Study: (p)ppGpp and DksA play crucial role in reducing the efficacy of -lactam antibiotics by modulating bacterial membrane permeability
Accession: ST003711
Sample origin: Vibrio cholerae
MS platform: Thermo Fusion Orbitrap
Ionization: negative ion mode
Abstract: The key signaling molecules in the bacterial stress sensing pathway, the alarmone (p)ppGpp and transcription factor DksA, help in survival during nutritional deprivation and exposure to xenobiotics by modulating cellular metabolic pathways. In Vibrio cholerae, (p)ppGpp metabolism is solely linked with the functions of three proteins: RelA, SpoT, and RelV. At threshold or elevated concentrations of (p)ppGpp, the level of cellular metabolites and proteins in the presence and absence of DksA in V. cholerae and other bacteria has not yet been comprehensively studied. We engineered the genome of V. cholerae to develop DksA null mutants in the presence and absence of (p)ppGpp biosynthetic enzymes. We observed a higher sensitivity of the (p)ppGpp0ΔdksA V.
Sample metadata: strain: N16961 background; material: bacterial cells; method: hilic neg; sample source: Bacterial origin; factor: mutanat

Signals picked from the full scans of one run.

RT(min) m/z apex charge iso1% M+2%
0.11 195.811 6.8e3 - - -
0.11 163.839 6.0e3 - - -
0.11 199.805 5.9e3 - - -
0.17 232.976 3.8e4 - - -
0.17 213.056 1.8e4 - - -
0.17 184.886 7.6e3 - - -
0.17 298.911 5.5e3 - - -
0.23 218.960 7.4e3 - - -
0.23 178.943 5.4e3 - - -
0.26 220.853 1.1e4 - - -
0.26 652.520 5.6e3 - - -
0.26 468.248 5.5e3 - - -
0.29 158.847 1.3e4 - - -
0.29 160.844 1.1e4 - - -
0.32 161.842 7.9e3 - - -
0.32 222.850 7.2e3 - - -
0.32 288.851 6.8e3 - - -
0.32 968.141 5.7e3 - - -
0.35 680.428 6.0e3 - - -
0.38 95.025 6.2e3 - - -
0.38 662.457 5.6e3 - - -
0.38 324.755 5.2e3 - - -
0.41 453.229 5.7e3 - - -
0.44 522.551 5.8e3 - - -
0.47 157.052 5.2e3 - - -
0.47 398.693 5.2e3 - - -
0.47 85.004 4.9e3 - - -
0.49 136.863 9.9e3 - - -
0.49 127.076 5.9e3 - - -
0.49 294.835 4.9e3 - - -
0.52 134.047 2.5e4 - - -
0.52 404.953 5.1e3 - - -
0.55 368.768 6.9e3 - - -
0.55 768.308 5.4e3 - - -
0.55 698.399 5.1e3 - - -
0.61 352.755 1.2e4 - - -
0.61 976.130 5.3e3 - - -
0.64 458.763 6.7e3 - - -
0.64 212.921 5.0e3 - - -
0.64 94.980 5.0e3 - - -
0.67 972.135 6.7e3 - - -
0.70 652.520 5.8e3 - - -
0.70 760.320 5.0e3 - - -
0.73 600.475 5.9e3 - - -
0.73 343.000 5.3e3 - - -
0.73 498.662 5.2e3 - - -
0.73 430.674 5.0e3 - - -
0.76 169.877 7.7e3 - - -
0.76 328.749 5.7e3 - - -
0.76 121.039 5.0e3 - - -
0.79 354.752 5.4e3 - - -
0.82 114.934 1.0e4 - - -
0.82 194.906 9.2e3 - - -
0.82 298.101 6.7e3 - - -
0.82 374.687 6.3e3 - - -
0.82 460.761 5.0e3 - - -
0.85 117.929 2.1e4 - - -
0.85 143.915 1.3e4 - - -
0.85 164.839 1.2e4 - - -
0.85 213.880 9.7e3 - - -
0.85 100.933 5.3e3 - - -
0.88 259.816 2.3e4 - - -
0.88 415.130 2.2e4 - - -
0.88 475.047 9.7e3 - - -
0.91 659.466 5.8e4 - - -
0.91 363.125 5.5e4 - - -
0.91 266.148 4.4e4 - - -
0.91 437.177 4.2e4 - - -
0.91 651.376 4.2e4 - - -
0.91 685.482 4.0e4 1 40 -
0.91 341.078 3.2e4 - - -
0.91 401.114 3.0e4 - - -
0.91 153.868 2.7e4 - - -
0.91 381.232 2.5e4 - - -
0.91 425.258 1.6e4 - - -
0.91 258.036 1.4e4 - - -
0.91 489.278 1.4e4 - - -
0.91 383.143 1.1e4 - - -
0.91 507.123 9.9e3 - - -
0.91 583.260 6.4e3 - - -
0.94 199.805 5.8e4 - - -
0.94 441.253 4.9e4 - - -
0.94 637.361 4.5e4 - - -
0.94 623.345 3.2e4 - - -
0.94 748.174 2.5e4 - - -
0.94 155.866 2.2e4 - - -
0.94 371.086 2.1e4 - - -
0.94 393.172 1.9e4 - - -
0.94 381.114 1.9e4 - - -
0.94 249.150 1.7e4 - - -
0.94 675.317 1.6e4 - - -
0.94 407.188 1.5e4 - - -
0.94 201.802 1.3e4 - - -
0.94 404.219 8.7e3 - - -
0.94 483.078 6.6e3 - - -
0.94 493.107 6.5e3 - - -
0.97 118.992 5.2e4 - - -
0.97 773.534 4.7e4 1 55 -
0.97 307.159 3.9e4 - - -
0.97 183.005 2.8e4 - - -
